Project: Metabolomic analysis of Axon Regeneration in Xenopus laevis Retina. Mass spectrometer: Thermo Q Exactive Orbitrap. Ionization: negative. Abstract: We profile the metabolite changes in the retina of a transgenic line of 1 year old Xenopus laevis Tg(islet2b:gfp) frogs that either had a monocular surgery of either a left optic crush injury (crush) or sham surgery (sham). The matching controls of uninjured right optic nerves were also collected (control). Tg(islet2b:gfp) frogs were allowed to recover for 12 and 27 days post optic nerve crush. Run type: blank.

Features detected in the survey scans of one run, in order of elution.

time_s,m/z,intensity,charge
683,297.153,5.4e2,-
683,154.918,5.2e2,-
683,90.997,4.7e2,-
684,80.974,4.4e4,-
684,119.034,2.6e4,-
684,82.971,1.7e4,-
684,94.989,7.3e3,-
684,157.871,4.1e3,-
684,107.993,3.6e3,-
684,84.950,3.4e3,-
684,180.877,9.6e2,-
684,155.001,5.3e2,-
684,386.842,5.1e2,-
686,110.333,3.4e2,-
687,204.943,2.6e4,-
687,188.971,1.4e4,1
687,189.931,7.5e3,-
687,186.883,6.6e3,-
687,160.953,3.6e3,-
687,146.965,2.0e3,-
687,325.184,1.8e3,-
687,174.991,1.1e3,-
687,160.914,1.1e3,-
687,144.991,9.4e2,-
687,252.947,9.1e2,-
687,354.935,7.8e2,-
687,87.694,5.9e2,-
687,162.912,5.4e2,-
687,121.943,5.1e2,-
689,197.807,2.3e4,-
689,195.810,2.1e4,-
689,174.955,2.0e4,-
689,127.000,1.6e4,-
689,180.972,1.3e4,-
689,160.843,1.0e4,-
689,158.846,1.0e4,-
689,187.860,7.7e3,-
689,158.978,7.0e3,-
689,128.958,6.5e3,-
689,166.832,5.9e3,-
689,208.934,5.1e3,-
689,248.960,5.0e3,-
689,194.988,4.7e3,-
689,161.841,4.7e3,-
689,189.857,4.5e3,-
689,129.975,3.8e3,-
689,170.832,3.3e3,-
689,159.868,3.1e3,-
689,298.943,3.1e3,-
689,168.835,2.6e3,-
689,141.016,2.4e3,-
689,196.912,2.3e3,-
689,119.946,2.2e3,-
689,113.988,2.2e3,-
689,130.956,2.0e3,-
689,159.844,1.8e3,-
689,172.829,1.7e3,-
689,210.931,1.5e3,-
689,193.918,1.3e3,-
689,226.966,1.3e3,-
689,264.934,1.1e3,-
689,236.096,9.7e2,-
689,185.886,9.7e2,-
689,172.831,7.8e2,-
689,107.955,6.8e2,-
689,141.894,5.0e2,-
690,155.873,2.7e4,-
690,92.927,3.1e3,-
690,87.691,9.2e2,-
694,162.838,3.0e4,-
694,159.868,3.4e3,-
695,87.695,9.9e2,-
697,80.973,1.9e4,-
698,158.846,1.5e4,-
698,170.870,1.3e4,-
698,174.955,9.3e3,-
698,187.860,8.6e3,-
698,188.971,6.1e3,-
698,158.978,4.6e3,-
698,140.985,2.7e3,-
698,164.926,2.5e3,-
698,159.844,2.5e3,-
698,168.835,1.9e3,-
698,208.934,1.8e3,-
698,256.959,1.4e3,-
698,279.056,1.2e3,-
698,210.931,9.5e2,-
700,155.873,3.5e4,-
700,119.034,1.8e4,-
700,190.928,1.7e4,-
700,204.943,1.4e4,-
700,102.956,1.1e4,-
700,178.880,9.9e3,-
700,172.867,8.4e3,-
700,94.989,8.3e3,-
700,184.886,6.2e3,-
700,218.959,5.0e3,-
700,159.868,4.9e3,-
700,138.859,4.3e3,-
700,96.986,2.5e3,-
